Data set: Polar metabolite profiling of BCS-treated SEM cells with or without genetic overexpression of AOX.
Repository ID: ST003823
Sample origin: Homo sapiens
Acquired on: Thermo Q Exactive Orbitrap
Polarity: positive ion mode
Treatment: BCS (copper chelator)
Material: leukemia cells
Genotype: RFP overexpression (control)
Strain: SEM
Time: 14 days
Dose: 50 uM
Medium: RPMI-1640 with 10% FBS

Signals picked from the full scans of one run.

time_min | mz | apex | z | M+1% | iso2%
10.70 | 347.057 | 7.3e4 | - | - | -
10.70 | 329.060 | 6.7e4 | - | - | -
10.70 | 398.991 | 6.3e4 | - | - | -
10.70 | 386.990 | 6.0e4 | - | - | -
10.70 | 301.069 | 4.8e4 | - | - | -
10.70 | 95.060 | 3.8e4 | - | - | -
10.72 | 299.036 | 3.0e5 | - | - | -
10.72 | 364.097 | 1.3e5 | - | - | -
10.72 | 277.054 | 1.3e5 | - | - | -
10.72 | 262.139 | 9.2e4 | - | - | -
10.72 | 315.010 | 8.0e4 | - | - | -
10.72 | 294.081 | 5.7e4 | - | - | -
10.72 | 273.071 | 4.2e4 | - | - | -
10.72 | 232.014 | 3.9e4 | - | - | -
10.75 | 304.160 | 6.8e4 | - | - | -
10.75 | 89.071 | 6.0e4 | - | - | -
10.75 | 114.066 | 4.8e4 | - | - | -
10.75 | 192.987 | 3.8e4 | - | - | -
10.77 | 389.128 | 1.0e5 | - | - | -
10.77 | 142.948 | 9.0e4 | - | - | -
10.80 | 322.111 | 1.0e5 | - | - | -
10.80 | 171.005 | 3.8e4 | - | - | -
10.82 | 324.057 | 3.2e5 | - | - | -
10.82 | 336.022 | 7.0e4 | - | - | -
10.82 | 112.050 | 6.4e4 | - | - | -
10.82 | 469.047 | 5.9e4 | - | - | -
10.85 | 346.039 | 1.0e5 | - | - | -
10.87 | 252.992 | 2.7e5 | - | - | -
10.87 | 181.008 | 1.9e5 | - | - | -
10.87 | 313.028 | 1.8e5 | - | - | -
10.87 | 340.085 | 1.0e5 | - | - | -
10.87 | 482.995 | 6.9e4 | - | - | -
10.87 | 261.071 | 6.0e4 | - | - | -
10.87 | 268.966 | 5.5e4 | - | - | -
10.87 | 414.949 | 5.1e4 | - | - | -
10.87 | 476.977 | 4.8e4 | - | - | -
10.87 | 392.967 | 4.5e4 | - | - | -
10.90 | 389.078 | 1.8e5 | - | - | -
10.90 | 164.128 | 9.9e4 | - | - | -
10.90 | 348.054 | 7.6e4 | - | - | -
